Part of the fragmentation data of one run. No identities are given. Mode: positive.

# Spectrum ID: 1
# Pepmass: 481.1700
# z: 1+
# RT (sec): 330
Peak m/z	Abundance
165.0309	0.072
181.0258	0.050
195.0415	0.466
283.1087	0.032
313.1194	0.112
369.0498	0.112
369.1818	0.106
425.1117	1.000
481.1743	0.285

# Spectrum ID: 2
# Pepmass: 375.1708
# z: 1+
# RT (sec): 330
Peak m/z	Abundance
263.0467	0.457
319.1091	1.000
375.1720	0.606

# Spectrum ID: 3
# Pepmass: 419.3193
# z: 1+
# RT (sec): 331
Peak m/z	Abundance
133.0839	0.045
162.1104	0.232
163.1166	0.450
190.0832	0.061
191.0894	0.915
192.0954	1.000
208.1156	0.039
209.1220	0.656
372.3087	0.045
373.3145	0.078

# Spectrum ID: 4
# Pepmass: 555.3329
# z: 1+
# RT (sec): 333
Peak m/z	Abundance
314.7475	0.081
355.2281	0.077
458.1528	0.079
487.1317	0.250
493.0611	1.000
493.8501	0.272
536.3681	0.096
537.4252	0.274
538.3226	0.166
546.8605	0.137

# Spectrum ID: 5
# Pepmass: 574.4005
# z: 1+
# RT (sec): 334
Peak m/z	Abundance
416.2405	0.321
471.1162	0.394
480.7509	1.000
481.4525	0.888
488.3613	0.317
503.1614	0.369
507.5374	0.539
517.7470	0.747
520.5336	0.421
524.7543	0.504

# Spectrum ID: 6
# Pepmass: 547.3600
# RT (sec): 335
Peak m/z	Abundance
446.2494	0.109
447.0080	0.184
460.3138	0.132
487.2879	0.966
488.3070	0.325
529.3633	1.000
530.4359	0.953
538.1934	0.460
539.0422	0.102
541.4977	0.146

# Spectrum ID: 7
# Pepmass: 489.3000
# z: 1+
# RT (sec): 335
Peak m/z	Abundance
319.1081	0.054
320.1128	0.168
321.1154	0.134
375.1730	0.080
376.1749	0.613
377.1779	1.000
432.2329	0.044
433.2405	0.111

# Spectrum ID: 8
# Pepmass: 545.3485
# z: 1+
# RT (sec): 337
Peak m/z	Abundance
254.1092	0.222
277.2663	0.055
347.2829	0.074
366.4226	0.104
430.8850	0.059
444.3033	0.565
445.1957	1.000
445.9877	0.261
528.4359	0.050
536.4746	0.060

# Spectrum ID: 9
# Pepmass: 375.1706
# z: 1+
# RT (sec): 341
Peak m/z	Abundance
263.0465	0.459
319.1089	1.000
375.1718	0.620

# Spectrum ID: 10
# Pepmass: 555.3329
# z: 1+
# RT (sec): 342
Peak m/z	Abundance
355.1838	0.828
483.2144	0.796
487.0089	1.000
493.9681	0.503
497.2685	0.495
500.7357	0.847
502.2887	0.644
509.3569	0.484
537.3857	0.773
538.4755	0.652

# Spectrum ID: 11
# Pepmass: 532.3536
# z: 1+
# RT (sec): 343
Peak m/z	Abundance
319.1082	0.050
375.1717	1.000
431.2339	0.861
487.2966	0.310
532.3538	0.050

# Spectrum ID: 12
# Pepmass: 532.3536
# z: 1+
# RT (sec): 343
Peak m/z	Abundance
431.1841	0.248
487.2074	1.000
487.8631	0.032

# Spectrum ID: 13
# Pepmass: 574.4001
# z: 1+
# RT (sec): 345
Peak m/z	Abundance
381.4519	0.072
389.7281	0.124
433.6870	0.067
488.4147	0.086
502.9075	0.098
520.5035	0.365
524.7077	1.000
556.4706	0.110
557.4055	0.088
566.0169	0.117

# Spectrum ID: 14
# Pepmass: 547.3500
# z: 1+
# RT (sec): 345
Peak m/z	Abundance
446.7793	0.059
475.0998	0.092
476.0280	0.046
487.1663	0.423
488.2702	0.101
489.1068	0.037
529.3472	0.186
530.4207	0.236
538.1252	1.000
538.8522	0.340

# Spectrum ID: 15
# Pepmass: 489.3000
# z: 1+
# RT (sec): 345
Peak m/z	Abundance
205.8545	0.038
287.9949	0.046
320.1110	0.101
321.1152	0.116
375.1399	0.062
376.1745	0.673
377.1778	1.000
431.2240	0.056
432.2368	0.069
433.2404	0.142

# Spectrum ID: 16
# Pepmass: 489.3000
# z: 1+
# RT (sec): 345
Peak m/z	Abundance
376.1555	0.082
377.1734	0.117
431.2551	0.040
432.2632	0.375
433.2600	1.000

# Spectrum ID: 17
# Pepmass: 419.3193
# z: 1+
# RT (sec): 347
Peak m/z	Abundance
133.0840	0.044
162.1104	0.237
163.1166	0.464
190.0832	0.071
191.0894	0.905
192.0954	1.000
208.1157	0.042
209.1220	0.662
372.3086	0.038
373.3145	0.083

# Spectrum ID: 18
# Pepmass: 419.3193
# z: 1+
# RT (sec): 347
Peak m/z	Abundance
163.1057	0.055
191.0739	0.142
192.0787	0.129
208.1420	0.114
209.0961	1.000
372.2806	0.073
373.2725	0.102
400.3321	0.178
401.2843	0.251

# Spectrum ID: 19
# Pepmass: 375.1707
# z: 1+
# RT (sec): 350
Peak m/z	Abundance
263.0466	0.469
319.1091	1.000
375.1719	0.615

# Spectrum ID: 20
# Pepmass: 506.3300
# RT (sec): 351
Peak m/z	Abundance
133.0856	0.101
263.0343	0.097
299.1815	0.063
375.1649	0.125
376.1761	0.562
377.1769	1.000
431.2274	0.072
432.2367	0.291
433.2404	0.967
489.3026	0.623

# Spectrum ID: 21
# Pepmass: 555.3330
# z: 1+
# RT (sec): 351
Peak m/z	Abundance
355.9855	0.678
415.3524	1.000
467.5374	0.700
478.3229	0.849
487.2610	0.570
497.3123	0.807
499.2494	0.607
511.4205	0.897
537.2575	0.602
546.9258	0.918

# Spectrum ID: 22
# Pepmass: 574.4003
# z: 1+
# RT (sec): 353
Peak m/z	Abundance
378.7166	0.218
389.9579	0.234
467.3515	0.199
478.5071	0.164
487.6579	0.314
488.3956	0.316
502.8811	0.292
524.7675	1.000
556.4836	0.412
557.4515	0.334

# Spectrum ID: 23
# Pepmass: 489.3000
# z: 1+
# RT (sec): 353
Peak m/z	Abundance
376.1566	0.078
377.1581	0.102
431.2700	0.042
432.2223	0.384
433.2004	1.000

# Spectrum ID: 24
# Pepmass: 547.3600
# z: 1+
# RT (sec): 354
Peak m/z	Abundance
431.3521	0.047
475.2975	0.048
481.0056	0.071
487.2621	0.428
488.2886	0.108
497.4426	0.042
529.4384	0.208
530.4531	0.244
538.2114	1.000
538.9199	0.217

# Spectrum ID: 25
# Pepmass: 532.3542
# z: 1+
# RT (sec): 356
Peak m/z	Abundance
403.2281	0.035
431.2473	0.238
487.2982	0.984
515.3707	1.000

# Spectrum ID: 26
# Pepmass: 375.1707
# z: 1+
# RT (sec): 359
Peak m/z	Abundance
263.0464	0.453
319.1089	1.000
375.1717	0.602

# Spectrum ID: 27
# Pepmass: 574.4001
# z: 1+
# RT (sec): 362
Peak m/z	Abundance
102.0670	0.142
103.0389	0.048
124.0809	0.109
133.0856	1.000
134.0894	0.068
134.1589	0.048
177.1119	0.266
221.1408	0.063
319.0691	0.058
431.2233	0.060

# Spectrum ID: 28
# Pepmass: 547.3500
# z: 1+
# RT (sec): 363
Peak m/z	Abundance
285.9832	0.167
479.1833	0.384
480.9424	0.843
487.3142	0.921
488.4599	0.619
529.3013	0.986
530.3666	1.000
532.3658	0.189
538.2153	0.713
541.1200	0.228

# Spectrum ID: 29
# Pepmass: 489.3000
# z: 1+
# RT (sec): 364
Peak m/z	Abundance
263.0408	0.035
319.1105	0.061
320.1116	0.187
321.1153	0.198
375.1691	0.136
376.1749	0.610
377.1776	1.000
431.2161	0.031
432.2369	0.047
433.2401	0.077

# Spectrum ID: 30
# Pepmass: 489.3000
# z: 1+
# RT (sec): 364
Peak m/z	Abundance
376.1632	0.076
377.1177	0.096
431.2994	0.044
432.2455	0.330
433.2036	1.000
471.3286	0.115
472.3479	0.166

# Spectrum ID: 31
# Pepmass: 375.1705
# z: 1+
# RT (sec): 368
Peak m/z	Abundance
263.0464	0.706
319.1089	1.000
375.1718	0.384

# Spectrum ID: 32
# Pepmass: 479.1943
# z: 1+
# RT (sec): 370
Peak m/z	Abundance
339.1971	0.137
367.0892	0.042
369.1849	0.078
423.1688	1.000
447.1799	0.277

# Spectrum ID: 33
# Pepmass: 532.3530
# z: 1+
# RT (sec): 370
Peak m/z	Abundance
319.1072	0.040
375.1715	1.000
431.2339	0.848
487.2966	0.314
532.3535	0.049

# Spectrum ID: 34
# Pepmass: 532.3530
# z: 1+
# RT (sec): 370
Peak m/z	Abundance
431.2092	0.229
487.2556	1.000

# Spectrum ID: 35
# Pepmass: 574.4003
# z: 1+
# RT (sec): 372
Peak m/z	Abundance
466.1675	0.115
466.7838	0.120
467.5171	0.129
472.0789	0.051
472.9637	0.090
481.0577	1.000
481.7570	0.130
488.3856	0.052
507.5065	0.134
565.4901	0.136

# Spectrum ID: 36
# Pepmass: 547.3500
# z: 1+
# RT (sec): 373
Peak m/z	Abundance
469.1997	0.246
479.1631	0.578
480.4451	0.260
481.1294	0.261
487.3510	1.000
488.3763	0.332
515.0933	0.501
529.3996	0.215
530.4073	0.797
538.7139	0.210

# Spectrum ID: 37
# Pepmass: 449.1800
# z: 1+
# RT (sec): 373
Peak m/z	Abundance
117.0098	1.000
147.0205	0.535
149.0361	0.138
165.0309	0.240
179.0466	0.161
213.0075	0.178
243.0180	0.854
361.0960	0.148
417.1584	0.191
449.1852	0.173

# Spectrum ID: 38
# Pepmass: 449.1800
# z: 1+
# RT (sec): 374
Peak m/z	Abundance
146.9968	0.087
165.0484	0.035
243.0171	1.000
285.1400	0.035
392.1336	0.050
393.1093	0.138
417.1601	0.268

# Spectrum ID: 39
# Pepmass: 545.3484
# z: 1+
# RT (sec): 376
Peak m/z	Abundance
393.1622	0.142
404.1267	0.102
415.1681	0.120
444.1179	0.074
478.3777	0.131
487.5856	1.000
489.2112	0.077
491.7358	0.797
529.6479	0.112
536.8124	0.237

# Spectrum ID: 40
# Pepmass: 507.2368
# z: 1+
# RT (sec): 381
Peak m/z	Abundance
399.6719	0.344
400.4267	1.000
406.3185	0.049
414.7382	0.845
449.3048	0.041
490.3731	0.040
497.7560	0.032
498.8438	0.094

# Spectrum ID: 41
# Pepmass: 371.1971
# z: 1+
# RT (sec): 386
Peak m/z	Abundance
83.0885	0.059
101.0421	0.052
158.9946	0.478
165.0213	0.078
211.0257	0.057
215.0545	1.000
315.1217	0.060

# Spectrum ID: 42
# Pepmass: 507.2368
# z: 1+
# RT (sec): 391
Peak m/z	Abundance
340.7186	0.098
383.2234	0.086
400.0998	0.125
447.1237	0.262
449.1405	0.157
463.2831	0.072
465.4679	0.064
489.2639	0.396
490.2732	0.181
498.8687	1.000

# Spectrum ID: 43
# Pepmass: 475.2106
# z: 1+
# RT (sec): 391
Peak m/z	Abundance
120.0814	0.074
133.0851	0.115
148.8272	0.068
289.0873	0.092
307.1087	0.434
363.1715	1.000
372.6599	0.068
415.1789	0.081
416.4983	0.072
434.1199	0.250

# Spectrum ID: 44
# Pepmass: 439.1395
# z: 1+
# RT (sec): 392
Peak m/z	Abundance
338.7952	0.103
375.1711	0.151
379.1215	0.066
380.1355	0.031
383.1573	0.030
407.3429	0.082
420.2759	0.026
421.3098	0.123
422.3892	0.036
439.1334	1.000

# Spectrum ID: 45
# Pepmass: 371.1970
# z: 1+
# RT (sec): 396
Peak m/z	Abundance
83.0872	0.082
101.0991	0.065
159.0337	0.490
165.0392	0.083
211.0177	0.055
215.0825	1.000
315.1624	0.073

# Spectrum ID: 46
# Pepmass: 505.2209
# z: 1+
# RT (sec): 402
Peak m/z	Abundance
404.9021	0.209
427.9826	0.033
434.1738	0.089
443.4037	0.032
445.4180	0.041
449.2029	0.037
473.3934	0.043
483.2037	0.032
487.4965	0.280
488.3290	1.000

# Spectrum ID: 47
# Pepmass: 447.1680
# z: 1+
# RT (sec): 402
Peak m/z	Abundance
209.1035	0.030
223.0408	0.037
258.9962	0.068
279.1009	0.050
280.0804	0.023
335.0685	0.082
336.0969	0.069
391.1078	0.177
392.0915	0.090
447.1632	1.000

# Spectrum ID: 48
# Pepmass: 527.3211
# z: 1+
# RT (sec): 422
Peak m/z	Abundance
134.9890	0.033
191.1072	0.749
398.0927	0.643
453.2407	0.056
454.1680	0.523
509.6799	0.218
510.2896	1.000

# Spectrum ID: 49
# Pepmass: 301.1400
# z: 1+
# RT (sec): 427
Peak m/z	Abundance
167.1112	0.278
229.2627	0.123
231.2096	0.096
240.2697	0.234
241.2155	0.107
245.2030	0.125
255.2571	0.248
259.1949	0.107
273.2024	0.267
283.1069	1.000

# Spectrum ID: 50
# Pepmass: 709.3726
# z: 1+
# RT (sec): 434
Peak m/z	Abundance
142.9679	0.332
158.0444	0.342
159.1720	0.324
184.0726	1.000
196.2177	0.348
331.1550	0.299
350.1802	0.294
357.0480	0.332
677.4014	0.316
703.0943	0.320

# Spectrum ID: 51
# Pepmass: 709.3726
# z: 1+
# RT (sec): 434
Peak m/z	Abundance
624.4700	0.320
633.3762	0.179
649.8244	0.181
651.1437	0.655
653.3691	0.278
665.7277	0.176
666.4542	0.602
673.3863	0.311
691.1909	1.000
692.5225	0.408

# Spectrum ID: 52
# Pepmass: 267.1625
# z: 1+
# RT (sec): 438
Peak m/z	Abundance
169.0540	0.143
171.1920	0.152
176.1722	0.209
183.2123	0.296
197.1187	0.335
207.1509	0.217
209.0058	0.142
211.0688	0.798
225.1210	0.362
249.1791	1.000

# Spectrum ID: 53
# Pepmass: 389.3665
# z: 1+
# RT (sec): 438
Peak m/z	Abundance
132.1211	0.037
133.1272	0.681
162.1426	0.371
179.1692	0.332
298.3042	0.031
325.3147	0.050
343.3256	0.032
371.3580	0.032
372.3410	0.094
389.3674	1.000

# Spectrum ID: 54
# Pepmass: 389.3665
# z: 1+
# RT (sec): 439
Peak m/z	Abundance
88.0928	0.086
133.0774	0.753
162.1714	0.141
179.1692	0.153
298.3280	0.089
325.3189	0.226
343.2998	1.000
371.3363	0.573
372.3374	0.486

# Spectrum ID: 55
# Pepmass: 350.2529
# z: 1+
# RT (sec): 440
Peak m/z	Abundance
115.0935	0.153
117.0728	0.045
133.1042	0.063
135.0835	0.037
143.0885	0.164
171.1197	1.000
218.1568	0.074
350.2538	0.093

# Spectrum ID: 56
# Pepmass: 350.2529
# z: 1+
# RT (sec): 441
Peak m/z	Abundance
115.0468	0.040
143.0340	0.053
144.0905	0.054
171.0935	1.000
218.1045	0.879

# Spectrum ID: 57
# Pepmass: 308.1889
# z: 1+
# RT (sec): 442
Peak m/z	Abundance
129.0184	0.155
171.0850	0.198
176.1167	0.323
218.0804	0.201
267.1411	1.000
285.2057	0.121
289.2043	0.037
290.2267	0.215

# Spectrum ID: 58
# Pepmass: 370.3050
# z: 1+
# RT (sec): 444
Peak m/z	Abundance
90.0627	0.073
114.0745	0.032
132.0211	1.000
310.2213	0.037
324.2697	0.088
352.3015	0.165
370.3089	0.982

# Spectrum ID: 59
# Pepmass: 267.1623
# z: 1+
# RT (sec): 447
Peak m/z	Abundance
137.1158	0.240
169.1643	0.192
177.1528	0.192
183.1722	0.194
207.2566	0.181
209.0743	0.191
211.1679	0.407
225.2125	0.285
239.1828	0.211
249.1877	1.000

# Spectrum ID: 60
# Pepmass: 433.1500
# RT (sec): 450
Peak m/z	Abundance
215.1157	0.131
223.0541	0.112
244.9867	0.132
271.2013	0.064
279.0759	0.331
321.0019	0.363
326.7123	0.110
335.1657	0.409
377.0427	1.000
401.2754	0.270

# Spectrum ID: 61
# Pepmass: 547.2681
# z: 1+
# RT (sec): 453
Peak m/z	Abundance
487.4498	0.059
488.5096	0.031
489.4865	0.091
491.1584	1.000
503.3589	0.052
511.3400	0.066
529.2708	0.343
530.3762	0.193

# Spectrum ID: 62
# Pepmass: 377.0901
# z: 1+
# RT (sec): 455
Peak m/z	Abundance
215.2161	0.070
223.0671	0.085
279.0809	0.447
320.9947	1.000

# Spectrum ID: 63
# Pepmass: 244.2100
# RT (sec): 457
Peak m/z	Abundance
83.1178	0.410
147.0724	0.319
151.0245	0.312
163.1253	0.166
173.0928	0.200
183.2169	0.082
185.0322	0.100
198.1944	0.072
201.9155	0.220
227.2640	1.000

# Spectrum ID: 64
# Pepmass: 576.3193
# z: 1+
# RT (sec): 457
Peak m/z	Abundance
250.2483	0.051
347.9993	0.098
349.1620	1.000
491.1878	0.063
515.3979	0.048
516.2539	0.062
518.3206	0.088
557.4849	0.093
558.5102	0.129
559.4600	0.113

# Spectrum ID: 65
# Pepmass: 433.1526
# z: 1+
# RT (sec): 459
Peak m/z	Abundance
215.1170	0.110
223.0243	0.118
244.9949	0.132
271.2344	0.089
279.0899	0.346
321.0014	0.310
335.1707	0.553
377.0559	1.000

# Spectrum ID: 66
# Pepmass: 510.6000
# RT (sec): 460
Peak m/z	Abundance
133.0840	0.052
162.1104	0.090
163.1167	0.448
164.1228	0.260
191.0895	0.355
192.0956	0.837
193.1016	0.302
209.1222	0.048
210.1284	1.000
510.6012	0.059

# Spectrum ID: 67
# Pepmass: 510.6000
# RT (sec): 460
Peak m/z	Abundance
163.0986	0.127
191.0806	0.156
192.0850	0.405
193.0728	0.146
209.1342	0.059
210.1024	1.000
211.0750	0.071
454.1007	0.042
492.5525	0.602
493.3157	0.083

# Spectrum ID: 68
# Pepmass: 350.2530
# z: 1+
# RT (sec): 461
Peak m/z	Abundance
115.0935	0.190
117.0728	0.046
133.1042	0.078
135.0835	0.042
143.0885	0.181
171.1197	1.000
218.1567	0.055
350.2533	0.062

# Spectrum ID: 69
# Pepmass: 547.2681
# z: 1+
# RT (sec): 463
Peak m/z	Abundance
457.3704	0.142
470.3581	0.122
487.1458	0.128
489.1295	0.215
490.3206	0.111
491.2421	0.358
503.4044	0.197
528.7535	0.168
529.3834	0.796
530.4212	1.000

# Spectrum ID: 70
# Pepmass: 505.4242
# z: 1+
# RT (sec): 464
Peak m/z	Abundance
146.1108	0.324
160.0978	0.394
188.0707	0.629
189.0764	0.608
205.1480	1.000
206.1033	0.551
400.9844	0.334
411.2080	0.466
415.3461	0.842
432.2378	0.361

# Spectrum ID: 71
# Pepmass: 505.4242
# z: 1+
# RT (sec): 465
Peak m/z	Abundance
206.0807	0.037
411.2477	0.035
447.3105	1.000
487.2369	0.102
488.2659	0.107

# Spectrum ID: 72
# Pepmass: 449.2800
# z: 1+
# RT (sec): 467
Peak m/z	Abundance
117.0099	0.315
132.0956	0.385
146.1112	0.682
161.1008	0.606
179.1112	0.455
205.1482	1.000
206.1517	0.926
207.1536	0.492
221.1220	0.689
239.1326	0.961

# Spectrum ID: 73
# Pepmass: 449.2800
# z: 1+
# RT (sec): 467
Peak m/z	Abundance
221.0948	0.073
242.9585	0.107
393.1245	0.062
402.4043	0.070
403.3622	0.092
415.4290	0.079
416.3634	0.703
417.3269	1.000
431.3795	0.091

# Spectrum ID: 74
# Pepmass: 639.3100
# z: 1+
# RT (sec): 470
Peak m/z	Abundance
337.0234	0.033
338.0269	0.035
393.0863	0.052
394.0895	0.085
395.0915	0.069
526.1837	0.162
527.1862	0.308
582.2457	0.265
583.2484	1.000
639.3115	0.158

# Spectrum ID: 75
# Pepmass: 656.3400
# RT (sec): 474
Peak m/z	Abundance
600.3666	0.153
638.4586	0.061
639.3555	1.000

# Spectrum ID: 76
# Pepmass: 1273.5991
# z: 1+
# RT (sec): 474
Peak m/z	Abundance
337.0241	0.044
393.0869	0.069
469.1167	0.049
525.1816	0.275
581.2415	1.000
637.3047	0.259

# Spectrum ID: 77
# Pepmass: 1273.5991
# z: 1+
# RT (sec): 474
Peak m/z	Abundance
525.1377	0.132
581.1932	0.383
637.2580	1.000

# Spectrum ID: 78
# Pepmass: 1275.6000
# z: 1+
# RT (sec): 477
Peak m/z	Abundance
525.1485	0.123
526.1605	0.195
527.2163	0.066
581.2418	0.312
582.3026	0.388
583.2974	0.151
637.2960	0.658
638.3057	1.000
639.3017	0.655

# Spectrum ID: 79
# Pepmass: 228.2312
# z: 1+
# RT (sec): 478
Peak m/z	Abundance
74.0999	0.401
85.0780	0.195
111.0702	0.179
116.1065	1.000
130.0363	0.311
142.0903	0.474
175.2240	0.322
191.1997	0.145
210.0316	0.865
211.1978	0.130

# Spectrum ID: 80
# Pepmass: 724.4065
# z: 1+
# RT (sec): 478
Peak m/z	Abundance
505.4774	0.138
591.3628	0.103
637.4274	0.627
638.4111	1.000
639.1584	0.251
659.1516	0.145
664.4957	0.243
667.3895	0.158
686.0231	0.260
706.4083	0.258

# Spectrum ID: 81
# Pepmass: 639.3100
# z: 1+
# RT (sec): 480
Peak m/z	Abundance
337.0230	0.032
338.0264	0.030
393.0861	0.044
394.0891	0.089
395.0916	0.072
526.1832	0.150
527.1857	0.315
582.2449	0.259
583.2479	1.000
639.3110	0.141

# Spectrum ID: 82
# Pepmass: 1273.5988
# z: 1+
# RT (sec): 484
Peak m/z	Abundance
393.0853	0.101
469.0725	0.032
525.1775	0.266
581.2417	1.000
637.3044	0.215

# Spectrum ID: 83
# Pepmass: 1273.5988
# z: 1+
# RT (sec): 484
Peak m/z	Abundance
525.2055	0.134
581.2448	0.380
637.3153	1.000

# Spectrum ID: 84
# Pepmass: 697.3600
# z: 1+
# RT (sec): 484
Peak m/z	Abundance
625.8572	0.062
637.2773	1.000
638.2261	0.171
659.4163	0.172
660.2971	0.052
688.6839	0.092

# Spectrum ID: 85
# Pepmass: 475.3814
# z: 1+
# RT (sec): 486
Peak m/z	Abundance
133.0840	0.042
162.1105	0.234
163.1167	0.457
190.0834	0.073
191.0895	0.943
192.0955	1.000
208.1160	0.051
209.1221	0.655
428.3718	0.035
429.3777	0.068

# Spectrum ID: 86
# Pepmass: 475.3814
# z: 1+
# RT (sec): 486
Peak m/z	Abundance
163.1071	0.065
190.1142	0.043
191.1105	0.280
192.1212	0.244
208.1392	0.142
209.1097	1.000
428.3789	0.101
429.3955	0.150
456.4172	0.232
457.3477	0.315

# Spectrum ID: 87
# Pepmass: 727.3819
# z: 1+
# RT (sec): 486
Peak m/z	Abundance
313.1197	0.068
369.1820	0.424
370.1845	0.064
557.2057	0.204
558.2094	0.048
613.2679	0.802
614.2725	0.224
669.3304	1.000
670.3350	0.288
727.3848	0.051

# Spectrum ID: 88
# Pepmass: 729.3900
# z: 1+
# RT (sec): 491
Peak m/z	Abundance
369.1819	0.339
370.1851	0.323
558.2092	0.270
559.2126	0.096
613.2656	0.308
614.2717	1.000
615.2775	0.433
669.3312	0.156
670.3351	0.869
671.3369	0.579

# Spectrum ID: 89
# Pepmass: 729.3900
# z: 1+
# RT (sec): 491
Peak m/z	Abundance
669.4094	0.166
670.3543	1.000
671.3119	0.179

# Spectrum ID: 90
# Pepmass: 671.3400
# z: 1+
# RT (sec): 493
Peak m/z	Abundance
181.0258	0.259
313.1195	0.249
369.1821	0.695
370.1854	0.974
371.1880	0.365
558.2090	0.568
559.2114	0.377
614.2715	1.000
615.2748	0.817
671.3378	0.454

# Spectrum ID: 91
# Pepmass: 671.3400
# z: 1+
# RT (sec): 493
Peak m/z	Abundance
369.2086	0.042
370.2075	0.058
558.2881	0.068
613.6857	0.208
614.4394	1.000
615.2499	0.426

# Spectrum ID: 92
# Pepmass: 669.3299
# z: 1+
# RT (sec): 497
Peak m/z	Abundance
181.0259	0.164
245.0936	0.075
283.1090	0.117
313.1197	0.286
369.1823	1.000
383.1983	0.035
501.1435	0.037
557.2064	0.543
613.2683	0.983
669.3309	0.462

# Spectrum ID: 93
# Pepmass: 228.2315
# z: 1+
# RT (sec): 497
Peak m/z	Abundance
74.0781	0.039
88.1171	0.413
102.1146	0.534
116.1088	0.181
144.0876	0.027
193.1411	0.026
194.9515	0.020
210.0334	0.172
211.2038	0.018
228.2352	1.000

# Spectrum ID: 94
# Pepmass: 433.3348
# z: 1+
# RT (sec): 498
Peak m/z	Abundance
162.1106	0.201
163.1167	0.694
164.1007	0.046
191.1118	0.099
204.0991	0.055
205.1052	1.000
206.1110	0.980
223.1380	0.694
372.3093	0.072
373.3150	0.267

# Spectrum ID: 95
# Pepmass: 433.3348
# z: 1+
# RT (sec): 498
Peak m/z	Abundance
205.2176	0.153
206.1780	0.128
223.1118	1.000
372.3026	0.058
373.3066	0.171
400.3267	0.205
401.2614	0.591
414.3597	0.096
415.3168	0.148

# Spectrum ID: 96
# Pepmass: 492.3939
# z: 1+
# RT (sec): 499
Peak m/z	Abundance
296.0955	0.132
347.9102	0.149
432.3044	0.112
433.3496	0.443
434.3483	1.000
447.3815	0.264
464.6890	0.135
473.2694	0.128
474.4203	0.116
475.4341	0.382

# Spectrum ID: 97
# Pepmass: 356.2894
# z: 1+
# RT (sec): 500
Peak m/z	Abundance
104.0616	0.114
128.1178	0.052
146.0702	1.000
147.0390	0.032
228.2149	0.068

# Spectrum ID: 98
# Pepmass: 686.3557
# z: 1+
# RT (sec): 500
Peak m/z	Abundance
154.1670	0.116
163.9634	0.143
184.0728	0.137
219.1732	0.148
249.9739	0.297
362.2032	0.136
468.1419	1.000
475.2715	0.164
572.4097	0.450
573.4058	0.129

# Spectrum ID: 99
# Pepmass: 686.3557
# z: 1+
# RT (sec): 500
Peak m/z	Abundance
468.1225	0.343
469.1545	0.068
475.2740	0.053
571.4728	0.042
572.5717	0.062
573.5214	0.062
626.4799	0.069
628.4038	0.055
668.7627	0.106
669.4109	1.000

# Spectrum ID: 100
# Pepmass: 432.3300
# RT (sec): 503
Peak m/z	Abundance
166.1052	0.043
204.1300	0.083
205.1214	0.177
222.1336	1.000
372.3470	0.164
399.4198	0.116
400.3204	0.659
413.4221	0.056
414.3561	0.183

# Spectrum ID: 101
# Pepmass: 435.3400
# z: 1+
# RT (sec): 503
Peak m/z	Abundance
163.1164	0.399
164.1203	0.378
205.1047	0.453
206.1098	1.000
207.1143	0.763
208.1180	0.271
223.1381	0.127
224.1425	0.291
225.1454	0.177
375.3226	0.165

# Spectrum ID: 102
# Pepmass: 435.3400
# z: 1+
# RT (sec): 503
Peak m/z	Abundance
206.1010	0.224
207.0980	0.191
223.1470	0.460
224.1283	1.000
225.1285	0.711
375.3172	0.217
402.3431	0.629
403.3097	0.953
416.3405	0.342
417.3532	0.347

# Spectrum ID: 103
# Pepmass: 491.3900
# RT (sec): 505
Peak m/z	Abundance
177.8825	0.384
267.7158	0.322
279.3284	0.485
371.1603	1.000
406.2832	0.339
488.5388	0.390

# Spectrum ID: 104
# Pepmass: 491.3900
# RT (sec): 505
Peak m/z	Abundance
239.1679	0.209
407.1155	0.206
431.3578	0.489
433.1871	0.760
455.2621	0.394
472.6829	0.237
473.4056	1.000
474.4194	0.627
475.2772	0.246
482.8174	0.253

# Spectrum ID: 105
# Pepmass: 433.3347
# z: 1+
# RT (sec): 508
Peak m/z	Abundance
162.1101	0.102
163.1164	0.419
164.1207	0.215
205.1047	0.629
206.1101	1.000
207.1150	0.395
223.1377	0.289
224.1422	0.347
373.3131	0.092
374.3182	0.191

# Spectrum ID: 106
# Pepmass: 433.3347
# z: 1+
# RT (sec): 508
Peak m/z	Abundance
205.0854	0.168
206.0880	0.276
223.0901	0.925
224.1025	1.000
373.2730	0.126
374.2918	0.213
401.3347	0.495
402.2890	0.945
415.3372	0.279
416.3418	0.248

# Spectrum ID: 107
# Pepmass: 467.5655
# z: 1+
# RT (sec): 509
Peak m/z	Abundance
120.0446	0.178
121.0442	0.220
167.0603	1.000
168.0644	0.040
342.2888	0.031
449.4527	0.440
450.4397	0.031

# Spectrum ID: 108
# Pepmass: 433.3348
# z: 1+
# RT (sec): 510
Peak m/z	Abundance
133.1080	0.055
162.1102	0.184
163.1165	0.646
191.1114	0.088
204.0986	0.063
205.1048	1.000
206.1109	0.927
223.1377	0.600
372.3088	0.052
373.3142	0.206

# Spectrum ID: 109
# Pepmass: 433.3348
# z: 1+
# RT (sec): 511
Peak m/z	Abundance
205.1053	0.143
206.1286	0.124
223.1442	1.000
372.3962	0.053
373.3124	0.157
400.3006	0.212
401.3150	0.606
414.3893	0.100
415.4180	0.194

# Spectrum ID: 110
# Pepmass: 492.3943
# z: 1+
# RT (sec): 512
Peak m/z	Abundance
266.0751	0.602
267.2042	0.841
285.3521	0.245
326.3865	0.715
433.2149	0.313
435.2842	0.460
447.1494	0.306
448.3449	0.323
475.1696	1.000
476.2337	0.698

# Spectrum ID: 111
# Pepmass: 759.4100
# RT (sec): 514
Peak m/z	Abundance
133.0855	0.096
177.1121	0.034
241.0623	0.065
245.0939	0.094
283.2629	0.981
284.2663	0.344
371.1999	0.047
401.2082	1.000
701.3573	0.436

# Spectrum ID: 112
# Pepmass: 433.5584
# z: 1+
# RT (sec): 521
Peak m/z	Abundance
114.0660	0.047
133.0829	1.000
133.1078	0.247

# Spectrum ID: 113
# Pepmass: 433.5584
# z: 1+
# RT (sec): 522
Peak m/z	Abundance
114.0921	0.031
133.0657	1.000
223.2231	0.063
377.0911	0.069
386.6751	0.035
414.6825	0.056

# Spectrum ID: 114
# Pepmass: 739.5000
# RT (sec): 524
Peak m/z	Abundance
169.9836	0.033
219.1642	0.324
303.1154	0.182
521.3367	1.000
522.3206	0.148
721.4351	0.075

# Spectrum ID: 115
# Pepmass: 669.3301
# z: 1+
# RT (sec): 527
Peak m/z	Abundance
181.0259	0.181
245.0936	0.075
283.1090	0.123
313.1196	0.317
369.1822	1.000
383.1977	0.034
501.1437	0.040
557.2062	0.553
613.2682	0.931
669.3309	0.399

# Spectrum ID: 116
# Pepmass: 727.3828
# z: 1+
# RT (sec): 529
Peak m/z	Abundance
580.5164	0.091
613.3814	0.127
641.7685	0.149
667.2086	0.377
668.3634	0.095
669.3401	1.000
671.3146	0.093
690.8924	0.114
709.4260	0.429
710.4868	0.151

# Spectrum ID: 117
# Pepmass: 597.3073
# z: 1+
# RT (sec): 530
Peak m/z	Abundance
163.0903	0.079
164.9201	0.145
176.9045	0.079
198.7937	0.077
268.7565	0.088
273.2185	0.077
331.1287	0.154
440.0339	0.087
455.1349	1.000
545.0775	0.079

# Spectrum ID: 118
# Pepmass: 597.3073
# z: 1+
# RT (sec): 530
Peak m/z	Abundance
219.2024	0.143
387.2406	0.150
455.1856	1.000
507.4969	0.105
511.3992	0.124
539.2773	0.212
561.1806	0.121
578.4629	0.119
579.3725	0.436
580.2974	0.103

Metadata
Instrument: LTQ Velos ETD
Sample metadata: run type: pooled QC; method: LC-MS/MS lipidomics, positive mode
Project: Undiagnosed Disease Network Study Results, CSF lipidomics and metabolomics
